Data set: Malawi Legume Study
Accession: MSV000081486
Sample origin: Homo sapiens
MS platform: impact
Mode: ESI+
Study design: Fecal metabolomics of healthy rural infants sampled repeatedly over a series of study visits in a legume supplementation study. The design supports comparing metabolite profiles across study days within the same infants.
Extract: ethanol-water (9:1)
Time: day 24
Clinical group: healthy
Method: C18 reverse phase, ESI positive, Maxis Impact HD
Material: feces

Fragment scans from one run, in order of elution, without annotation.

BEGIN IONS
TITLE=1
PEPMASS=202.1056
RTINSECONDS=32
85.0297 4
100.0776 22
102.9713 6
109.1021 5
112.0774 10
118.9292 5
124.0739 4
132.0830 5
132.0989 5
137.9684 6
138.0883 9
140.0725 11
142.0861 6
145.0334 4
157.0783 4
157.1358 4
169.0414 5
174.0392 5
178.9581 4
183.9156 6
184.0970 57
202.1069 100
END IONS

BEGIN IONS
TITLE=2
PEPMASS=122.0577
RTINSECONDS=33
82.0688 4
120.0819 4
122.0582 100
END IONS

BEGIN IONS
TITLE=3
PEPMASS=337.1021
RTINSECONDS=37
84.0821 8
105.0365 4
114.0910 5
115.9169 4
156.0750 3
173.0128 3
174.0915 4
194.1146 4
197.1259 4
205.0535 4
209.0344 4
229.0227 5
257.1573 6
259.9557 4
261.0423 4
303.2350 5
306.9628 4
311.9803 6
316.6588 4
331.2158 10
335.2391 8
337.1016 100
END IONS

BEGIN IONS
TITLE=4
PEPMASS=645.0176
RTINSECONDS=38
123.0581 21
157.0854 15
284.1133 29
305.9702 22
318.0836 18
347.2232 18
363.2298 32
412.8691 27
442.1928 21
479.0240 16
493.0667 17
499.4905 25
503.4122 20
530.5211 17
534.0762 19
538.9764 19
544.4706 19
549.6096 17
577.2580 23
577.5549 26
582.5552 17
645.0123 100
END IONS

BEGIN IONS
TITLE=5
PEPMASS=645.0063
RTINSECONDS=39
216.8876 16
240.9426 28
258.8917 16
318.8880 27
420.1578 24
429.1802 20
432.1425 22
462.8850 19
473.0844 15
473.1816 15
482.5630 17
485.9641 27
497.8933 30
512.4489 18
532.8369 17
571.9440 27
616.9782 21
628.7959 25
631.0497 18
635.6346 17
643.3362 16
645.0101 100
END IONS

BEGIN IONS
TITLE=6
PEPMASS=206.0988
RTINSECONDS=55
118.0626 17
143.0632 6
144.0819 18
146.0590 36
159.0895 8
160.0663 4
164.9711 5
188.0415 7
188.0700 100
189.0718 20
END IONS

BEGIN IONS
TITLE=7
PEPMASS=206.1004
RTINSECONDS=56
105.0343 4
118.0678 10
144.0802 13
146.0598 35
147.0599 6
159.0927 14
170.0580 8
188.0693 100
189.0719 12
END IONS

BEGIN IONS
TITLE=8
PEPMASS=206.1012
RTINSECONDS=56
118.0665 9
132.0783 6
143.0713 4
144.0796 8
146.0606 30
159.0921 8
188.0702 100
189.0728 12
206.0980 4
END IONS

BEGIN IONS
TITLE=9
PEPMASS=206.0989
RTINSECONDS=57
118.0647 4
146.0594 22
159.0904 8
188.0693 100
189.0700 13
END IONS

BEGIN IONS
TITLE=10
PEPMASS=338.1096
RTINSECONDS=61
114.0565 25
180.8424 34
223.1051 25
242.0738 26
263.8888 38
280.8630 29
313.1895 68
321.2084 34
322.0679 53
323.1639 42
331.2261 63
338.1060 100
END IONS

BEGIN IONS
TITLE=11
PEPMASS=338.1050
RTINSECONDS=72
84.9590 26
161.0065 39
163.0204 57
168.0275 38
176.0212 26
222.9991 36
223.0299 62
258.0930 33
265.1781 44
276.1150 43
277.9084 48
279.9998 26
286.9481 51
287.9916 74
293.1744 43
307.9059 31
314.2118 31
330.8497 33
331.2072 36
333.8323 38
338.1035 100
END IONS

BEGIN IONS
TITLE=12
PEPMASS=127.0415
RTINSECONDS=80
84.9602 40
102.9701 16
108.0442 5
120.9801 4
127.0394 100
END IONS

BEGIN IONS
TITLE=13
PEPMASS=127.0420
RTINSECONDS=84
83.0198 9
84.9625 59
86.9631 5
97.9909 6
116.9758 6
127.0388 100
END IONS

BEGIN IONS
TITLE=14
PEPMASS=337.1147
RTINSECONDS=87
123.0530 35
188.9503 40
200.0730 37
214.9122 37
238.0368 29
255.0616 31
257.9582 26
267.0439 34
278.8628 37
293.1748 29
306.7412 44
308.9029 40
313.2076 27
318.0002 34
331.2120 100
333.2170 39
335.2256 29
END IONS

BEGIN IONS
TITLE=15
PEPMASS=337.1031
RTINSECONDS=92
161.0707 4
184.0032 5
186.0891 4
216.9933 5
220.0282 5
239.0380 5
245.9637 8
252.0864 6
254.9351 6
279.2062 4
282.0291 19
291.0763 5
308.9255 4
309.0400 3
310.0829 4
312.8593 6
314.1283 3
315.9398 7
318.2098 4
329.2238 5
331.2171 5
337.1034 100
END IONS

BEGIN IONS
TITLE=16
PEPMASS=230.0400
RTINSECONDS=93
84.9579 12
115.9908 6
136.9843 6
154.0832 5
170.9415 4
170.9965 6
193.1287 9
211.0972 8
219.0252 8
230.0397 100
END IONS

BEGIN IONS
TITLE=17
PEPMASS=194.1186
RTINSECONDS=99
84.9605 37
101.1272 52
131.0845 23
133.0672 30
134.9985 39
135.0433 100
151.0263 39
159.9924 45
161.0099 32
167.0496 34
170.0196 34
170.9738 39
188.9605 48
END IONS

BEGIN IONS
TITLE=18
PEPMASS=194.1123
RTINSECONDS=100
105.0350 6
106.0659 7
116.9899 8
128.0448 6
130.9836 6
135.0427 30
149.1037 6
151.9638 6
161.0098 17
161.1281 9
170.1268 9
171.0248 12
182.0296 6
183.1126 8
190.1432 12
194.1139 100
END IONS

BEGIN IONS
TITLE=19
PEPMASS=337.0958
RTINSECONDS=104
103.0894 5
112.1130 7
196.9427 5
198.0966 5
214.9705 7
219.9017 4
226.0826 4
233.0203 4
236.0394 5
253.1524 4
254.9076 4
256.0888 4
257.0191 6
268.9024 4
271.9633 6
294.9056 4
297.9425 4
315.0140 5
331.2189 4
332.2166 4
333.2243 5
337.1007 100
END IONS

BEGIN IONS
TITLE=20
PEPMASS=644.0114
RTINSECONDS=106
222.1102 6
246.9200 5
266.9277 5
378.8735 5
393.9217 5
407.0544 4
431.2786 5
448.8798 5
453.0385 4
468.0077 8
470.9611 5
476.3636 4
481.8757 5
512.4260 4
515.0043 5
532.4965 6
542.9245 6
594.7938 4
598.0278 7
602.0316 13
640.9993 15
644.0116 100
END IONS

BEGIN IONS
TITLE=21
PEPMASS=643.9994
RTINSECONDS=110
128.0692 33
249.0408 30
284.9908 40
304.8887 27
326.9730 27
329.9596 30
340.4137 35
354.9948 29
464.4462 45
502.9096 33
528.8916 38
542.5673 29
543.8955 28
548.6271 36
550.0206 27
556.2331 47
562.0114 44
577.1257 34
590.4990 35
602.0333 31
622.0223 29
641.0120 100
END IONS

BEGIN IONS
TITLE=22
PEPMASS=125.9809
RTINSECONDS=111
84.9612 100
102.9721 22
113.1090 5
115.0309 10
END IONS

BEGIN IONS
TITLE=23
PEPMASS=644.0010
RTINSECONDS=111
208.9941 82
247.0274 44
272.9294 46
342.2668 52
347.1107 50
386.2520 50
422.7435 86
434.8826 58
440.0632 66
455.2352 48
465.8848 58
474.5207 48
533.8394 80
537.8339 52
547.6174 48
550.0317 56
555.9335 100
578.4688 52
602.0349 82
607.3050 54
622.0211 72
630.2336 66
END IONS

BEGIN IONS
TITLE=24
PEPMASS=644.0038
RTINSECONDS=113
82.9458 5
83.0248 6
131.0001 6
132.0334 5
217.0933 8
248.9134 6
286.8583 5
361.3996 5
420.3634 5
448.8410 5
470.9683 6
486.8218 7
491.6875 6
524.0247 6
556.2241 6
578.9502 6
599.4703 6
602.0117 9
641.0093 12
641.1093 5
641.4967 6
644.0093 100
END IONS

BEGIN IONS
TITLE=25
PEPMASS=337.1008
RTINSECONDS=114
85.1019 5
118.9790 4
120.0822 5
127.9865 6
144.0775 5
152.0446 4
173.0812 8
183.9983 4
239.0708 4
266.9169 5
282.0234 5
284.3574 4
292.9020 8
314.9224 7
318.1511 5
320.1688 4
326.8954 4
328.1066 5
331.0446 6
331.2120 4
335.2098 5
337.1028 100
END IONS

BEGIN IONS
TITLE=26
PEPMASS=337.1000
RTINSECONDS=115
86.0967 11
153.1120 8
169.0303 9
177.1563 10
177.9557 8
184.9470 8
193.1163 8
193.9544 7
205.0714 7
214.0309 8
216.9056 7
225.0308 8
225.1058 10
232.0856 9
249.9029 8
269.0354 11
287.0495 10
305.0617 8
314.1169 7
332.1679 9
335.2077 8
337.1026 100
END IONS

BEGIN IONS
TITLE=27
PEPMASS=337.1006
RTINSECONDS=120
84.0434 7
96.9961 13
124.0077 8
131.0237 7
134.0925 8
163.0397 9
166.9865 10
172.0130 8
174.9562 7
183.8956 8
188.9967 7
209.9816 7
244.1253 10
256.9769 7
271.9028 7
274.1098 8
275.2419 8
276.9000 7
291.1537 7
328.9251 8
331.2173 17
337.1021 100
END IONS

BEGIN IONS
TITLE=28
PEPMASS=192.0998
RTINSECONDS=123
132.0792 2
134.0600 3
135.0424 3
149.0071 4
149.0812 3
150.0902 6
154.0645 2
157.0267 4
160.0289 3
163.0874 3
165.0205 3
167.9516 4
167.9795 4
182.9554 3
185.9758 3
192.0988 100
END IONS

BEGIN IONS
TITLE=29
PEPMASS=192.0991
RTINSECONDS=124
93.0709 3
106.9656 4
117.9266 4
135.0464 9
135.0660 3
148.0431 4
150.0880 6
154.9933 5
163.0043 3
164.9828 3
167.9739 11
168.9800 3
181.9420 4
186.0057 4
189.0612 4
192.1005 100
END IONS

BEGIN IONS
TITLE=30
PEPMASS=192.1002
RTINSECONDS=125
107.0466 4
115.9507 4
118.0426 5
122.0924 4
135.0427 15
136.0352 6
136.9532 5
144.9601 4
148.9978 5
150.0906 24
158.9966 8
167.9668 4
168.9756 5
170.9599 4
181.0761 6
183.2209 6
185.0480 5
192.1004 100
END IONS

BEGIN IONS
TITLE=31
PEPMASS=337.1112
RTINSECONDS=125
84.9618 6
86.0978 5
99.9872 5
149.9499 7
158.9283 5
191.0040 7
192.8876 7
237.0702 6
260.0419 6
277.9126 7
280.9409 7
295.1977 5
303.1836 6
306.0592 5
308.9135 5
314.8798 6
316.9240 7
319.2892 6
323.3681 9
331.2191 15
335.3933 8
337.1066 100
END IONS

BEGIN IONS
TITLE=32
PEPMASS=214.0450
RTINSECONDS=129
84.9474 8
84.9624 6
120.9829 8
125.9907 20
143.9978 19
155.9761 6
158.9322 8
160.9916 8
169.0028 10
183.0040 11
190.0521 6
191.1139 12
203.0549 9
204.0557 6
205.0498 7
209.0050 8
209.0407 7
214.0436 100
END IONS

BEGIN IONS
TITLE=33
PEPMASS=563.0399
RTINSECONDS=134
155.0924 4
156.0087 12
162.9141 4
184.0969 4
225.0758 4
237.0877 4
241.0415 4
271.0256 4
290.0114 4
293.0100 100
294.0126 14
295.0068 13
393.9636 4
404.4572 5
421.1161 4
441.0298 4
454.9844 4
476.4731 7
496.5222 5
536.5556 5
558.8943 5
END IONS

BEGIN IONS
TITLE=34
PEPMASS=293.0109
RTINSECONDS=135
97.9928 4
109.0310 4
127.0069 3
161.0383 4
168.0630 5
168.0962 3
172.9158 4
184.0232 3
195.0131 3
214.0955 3
220.9496 4
235.0874 4
247.0813 3
258.2740 6
258.8951 5
264.9918 5
266.1159 5
271.0304 6
275.1142 4
280.1617 4
280.7804 3
293.0127 100
END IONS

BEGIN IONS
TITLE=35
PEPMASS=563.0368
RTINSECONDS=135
94.0701 8
156.0108 17
176.9891 8
217.1148 11
247.9712 10
271.0347 16
288.9730 10
293.0115 100
293.1285 8
293.1863 9
294.0159 26
294.9941 11
311.0240 19
333.9852 9
339.2291 8
344.9778 13
352.1318 8
363.0077 33
456.9970 9
492.4760 9
514.9348 9
517.8276 8
END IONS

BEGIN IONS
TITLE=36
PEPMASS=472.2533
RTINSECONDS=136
123.0420 25
137.0588 6
165.0523 20
222.1122 100
223.1160 12
293.1800 5
310.2070 11
457.2324 4
END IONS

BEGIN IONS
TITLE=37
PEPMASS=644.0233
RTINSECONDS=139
129.1028 71
160.9929 55
167.0413 57
169.0616 61
259.1209 67
297.1598 71
332.7757 55
360.0512 57
365.9879 57
372.9171 57
437.2271 69
445.9160 57
446.8326 61
452.0271 63
459.7852 65
499.8715 55
514.4965 59
529.4091 100
553.3874 59
556.9032 65
640.9642 55
640.9999 65
END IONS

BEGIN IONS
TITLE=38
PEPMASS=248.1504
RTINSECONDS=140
113.0752 12
131.0531 9
132.0412 12
141.0509 9
145.0299 11
146.0343 10
155.0863 9
155.1118 29
163.0384 10
174.9928 11
182.0234 10
207.0773 10
208.0513 11
216.0715 9
225.0894 100
226.0616 14
229.2007 41
235.8476 16
239.0954 19
239.1367 11
240.1306 9
248.1507 97
END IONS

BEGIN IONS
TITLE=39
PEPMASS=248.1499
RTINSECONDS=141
98.0165 9
101.0722 11
110.0617 10
112.1123 24
113.0731 32
120.0575 10
132.0391 11
155.1156 19
197.0959 16
203.2222 15
212.1443 13
212.1694 9
219.0071 10
225.0466 24
225.0896 99
226.0939 25
229.1991 67
230.1987 11
231.2062 9
234.7979 15
240.1461 12
248.1506 100
END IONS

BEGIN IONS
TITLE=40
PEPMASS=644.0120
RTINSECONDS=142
102.0647 12
209.1275 9
264.9590 8
265.0850 10
271.9126 9
289.7085 13
300.9868 9
314.1046 8
344.1234 9
357.0939 12
444.0473 10
477.0969 8
499.0363 10
511.1973 9
515.0919 9
517.9469 8
527.9197 10
565.2048 9
602.0249 14
621.4952 14
640.9608 10
644.0135 100
END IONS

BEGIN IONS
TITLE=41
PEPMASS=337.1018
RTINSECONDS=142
85.0284 6
110.0709 4
120.0823 4
154.0998 5
171.1103 3
178.9996 4
184.9658 4
186.9999 4
248.1574 5
248.9026 4
260.9693 4
262.0319 4
266.1126 5
273.1378 3
285.0568 3
287.0887 5
316.9088 6
317.1140 4
330.1752 4
331.2079 10
335.0898 5
337.1037 100
END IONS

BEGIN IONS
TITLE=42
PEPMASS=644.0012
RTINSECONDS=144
212.0550 65
259.1209 84
277.0591 65
278.0989 68
287.1567 62
348.2009 100
355.9935 76
391.0518 100
430.1448 70
442.9948 81
445.0838 65
446.9711 76
467.8653 84
481.0044 89
495.2828 81
526.6703 68
527.1567 70
555.2126 97
568.8794 65
580.7712 95
591.9679 68
640.9825 68
END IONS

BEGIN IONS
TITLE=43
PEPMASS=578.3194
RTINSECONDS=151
86.0997 10
136.0766 28
157.0998 6
185.0941 10
215.1375 100
216.1401 9
249.1604 19
277.1526 8
302.1732 24
303.1727 12
337.1016 7
364.1816 13
365.1896 8
389.4044 5
396.4268 7
414.6942 6
420.2591 6
434.0439 6
454.8751 6
536.9873 6
562.3356 6
578.3178 35
END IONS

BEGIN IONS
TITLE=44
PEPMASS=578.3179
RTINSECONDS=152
86.0751 5
136.0741 16
157.0953 16
185.0809 6
186.0942 5
215.1366 100
216.1381 8
216.1586 6
249.1544 10
283.2958 6
302.0268 4
302.1685 41
339.1993 6
387.8437 4
414.9900 5
450.0395 5
478.0042 5
502.1180 5
510.1138 5
539.9755 6
560.3160 6
578.3153 43
END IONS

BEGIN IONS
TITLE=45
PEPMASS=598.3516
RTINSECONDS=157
157.1357 27
158.0925 13
185.1267 20
229.1548 45
271.2037 10
294.8790 9
313.7447 10
325.1801 10
364.0667 10
370.2072 36
371.2135 10
386.2450 11
414.2391 11
422.0220 10
425.4891 15
450.9406 11
485.0869 10
522.2443 11
551.2178 14
556.0887 10
581.3405 14
598.3527 100
END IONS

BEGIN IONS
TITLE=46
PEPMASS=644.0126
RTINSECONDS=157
175.0279 7
184.0655 7
204.1209 8
249.9673 7
256.0577 8
351.9552 8
405.8789 7
426.2901 8
462.4051 11
463.4599 8
467.1521 8
468.2241 8
480.4772 8
503.0024 8
524.9808 8
529.9823 8
544.9345 9
546.3057 10
556.4706 11
586.3434 8
602.0200 7
644.0047 100
END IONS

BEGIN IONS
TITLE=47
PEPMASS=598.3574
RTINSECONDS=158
86.0969 15
110.0527 10
195.1176 10
221.0905 9
229.1538 100
266.1433 9
282.1819 11
325.1581 11
343.2013 18
370.2075 15
420.5117 9
437.0748 10
467.2456 10
495.3561 9
511.7726 9
542.5154 10
553.6671 9
556.5712 10
579.0087 9
594.8358 9
596.2802 10
598.3602 60
END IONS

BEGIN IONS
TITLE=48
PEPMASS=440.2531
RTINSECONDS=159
119.0497 15
132.0406 6
142.0819 5
147.0439 59
148.0419 8
149.0507 6
150.0671 6
167.9050 5
176.1051 6
188.9229 6
206.1133 65
207.1204 12
218.1150 6
223.1411 11
276.2068 5
277.1866 20
278.1865 7
285.7097 5
294.2156 42
295.2191 12
434.4858 5
440.2573 100
END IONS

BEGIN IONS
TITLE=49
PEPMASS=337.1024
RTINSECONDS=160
91.8763 7
120.0849 9
127.0847 5
128.1054 5
143.0036 5
147.1103 5
166.0381 5
176.9391 8
190.9343 5
223.1773 5
250.0948 5
250.9009 5
256.1322 5
257.0002 7
265.9146 4
269.9271 6
289.9906 6
295.0451 5
299.0513 5
321.9742 7
326.0676 12
337.1026 100
END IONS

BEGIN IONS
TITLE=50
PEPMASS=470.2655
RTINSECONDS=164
123.0460 17
147.0459 27
177.0539 100
178.0593 17
206.1177 26
212.0822 14
218.0743 15
234.1127 17
234.8558 13
277.1909 17
278.1897 14
294.1128 13
294.1750 14
294.2199 39
296.0038 13
296.0448 11
313.2169 11
324.2249 11
370.0295 12
436.7014 11
467.7129 14
470.2720 82
END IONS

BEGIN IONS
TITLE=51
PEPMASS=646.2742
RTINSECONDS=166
119.0475 5
210.9835 5
309.0756 13
320.0807 6
321.0078 5
343.1035 7
361.9437 5
372.0795 6
392.0119 5
406.0165 5
441.9704 6
456.7309 6
475.5692 8
477.1118 7
498.0123 5
543.7532 6
546.3046 6
564.6670 6
609.2375 5
617.3013 6
644.0084 100
646.2758 18
END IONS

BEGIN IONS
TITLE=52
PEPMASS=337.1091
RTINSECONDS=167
162.0896 5
179.0615 4
180.1084 5
200.0164 4
215.0203 5
216.9394 6
224.9375 4
253.0048 4
260.1338 8
269.0207 6
284.9812 5
288.1544 5
294.9018 6
296.1338 9
303.0080 7
304.0413 6
315.6582 7
317.0770 7
320.2911 4
332.1860 6
333.0379 5
337.1049 100
END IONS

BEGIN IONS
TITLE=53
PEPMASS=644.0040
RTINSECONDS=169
123.0416 75
222.1131 100
223.1248 48
246.9211 48
263.0788 57
264.0533 84
270.8919 68
322.9208 48
341.9338 61
346.9762 75
350.0635 52
373.0760 48
422.1353 50
436.8930 59
490.8774 89
498.9643 52
534.9781 50
560.9194 55
561.0159 91
625.4164 75
640.2463 77
641.0125 89
END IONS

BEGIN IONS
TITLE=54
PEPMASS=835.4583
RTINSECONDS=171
169.1342 14
170.1426 15
185.0937 15
249.1806 17
277.2492 12
353.4388 13
438.4400 11
452.4710 13
472.2841 12
513.0106 13
559.2968 12
617.6625 13
622.0123 11
660.4458 11
668.0108 12
668.4240 12
673.3879 14
696.2594 12
696.5872 12
714.3371 11
809.5952 12
835.4574 100
END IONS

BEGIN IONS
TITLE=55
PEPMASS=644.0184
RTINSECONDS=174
118.0867 5
271.1067 4
293.0645 4
308.0077 5
314.9511 5
330.8049 4
356.8687 6
363.9589 5
431.8805 4
481.3020 5
485.2798 4
487.1935 6
506.0421 4
509.5023 4
529.1412 4
583.4459 4
595.7328 6
602.0079 5
621.9416 4
642.2621 12
642.3303 4
644.0107 100
END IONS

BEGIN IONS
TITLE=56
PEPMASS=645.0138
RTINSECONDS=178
165.0565 51
222.1140 100
236.1286 32
264.1286 32
296.9953 36
322.8362 37
323.1178 41
324.2189 82
329.2204 39
360.0540 34
447.7806 56
450.3191 35
452.9089 35
463.1144 42
482.0828 37
528.5060 36
537.4490 35
543.6041 44
561.1877 40
577.6550 37
642.2621 91
643.2795 37
END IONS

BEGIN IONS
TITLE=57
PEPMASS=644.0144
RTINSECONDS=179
123.0440 7
177.0258 9
206.1128 8
293.9830 7
303.1526 7
324.0368 7
338.1057 7
355.3136 8
374.0899 10
385.1259 10
394.1023 9
496.6989 9
499.0331 9
499.7976 9
549.1180 10
551.1407 9
595.6016 8
602.0251 9
641.0215 10
641.3491 11
642.2613 14
644.0092 100
END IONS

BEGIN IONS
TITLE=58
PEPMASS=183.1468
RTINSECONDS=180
84.9617 7
85.0669 6
101.9501 12
113.9623 8
136.9548 4
155.8467 7
156.0259 4
156.1378 100
157.1408 9
159.9671 22
161.0873 5
178.9734 7
183.1479 62
END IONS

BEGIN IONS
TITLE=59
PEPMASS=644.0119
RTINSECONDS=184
316.1476 5
316.8548 6
331.1572 8
344.1482 5
353.8864 5
365.0354 5
387.0509 7
388.8458 8
416.0625 6
424.1160 5
432.0045 6
433.2978 7
466.0978 6
468.4730 7
470.2201 6
516.2137 7
528.9218 6
533.4341 6
536.3292 11
559.4807 6
570.1199 7
644.0181 100
END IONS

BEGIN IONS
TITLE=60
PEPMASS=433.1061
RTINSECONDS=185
107.0071 9
187.9707 10
244.8685 10
246.3085 8
247.9148 9
271.0700 11
283.0589 15
283.9510 9
284.0625 10
296.8077 8
303.9839 9
313.0691 26
343.0789 14
347.0296 8
359.0661 8
370.9653 10
382.3259 9
397.0927 22
400.6705 10
414.9045 9
415.0854 19
433.1082 100
END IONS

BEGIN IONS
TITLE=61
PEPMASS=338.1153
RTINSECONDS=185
129.0998 31
149.0114 37
175.0687 35
193.1161 35
197.0080 41
197.0410 33
199.0962 61
204.9527 35
209.0578 44
265.9032 54
280.8218 35
285.1167 68
285.9959 35
289.1542 41
295.0794 37
299.9448 44
300.9682 43
303.1598 43
313.2128 56
327.6820 100
331.2171 59
336.1278 35
END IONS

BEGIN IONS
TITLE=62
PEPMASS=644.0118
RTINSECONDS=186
169.0137 6
201.1390 6
221.1041 7
222.1028 8
273.0175 8
312.1881 6
335.0565 7
364.0813 12
365.0801 7
392.1124 11
536.5270 7
552.8385 7
558.5861 7
561.2178 7
593.5944 7
632.2963 6
640.6842 6
641.0047 11
641.3448 8
641.6518 6
642.3217 8
644.0115 100
END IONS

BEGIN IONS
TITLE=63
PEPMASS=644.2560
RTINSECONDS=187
177.0273 43
196.9401 66
212.1000 43
232.9824 43
299.1620 42
303.1639 45
326.1127 46
337.1041 42
364.0683 90
375.2382 42
392.1087 100
396.6707 52
425.3555 54
445.9961 61
483.0616 51
523.8240 54
525.8646 48
581.8320 43
612.7540 43
640.9960 42
641.2542 64
641.2992 67
END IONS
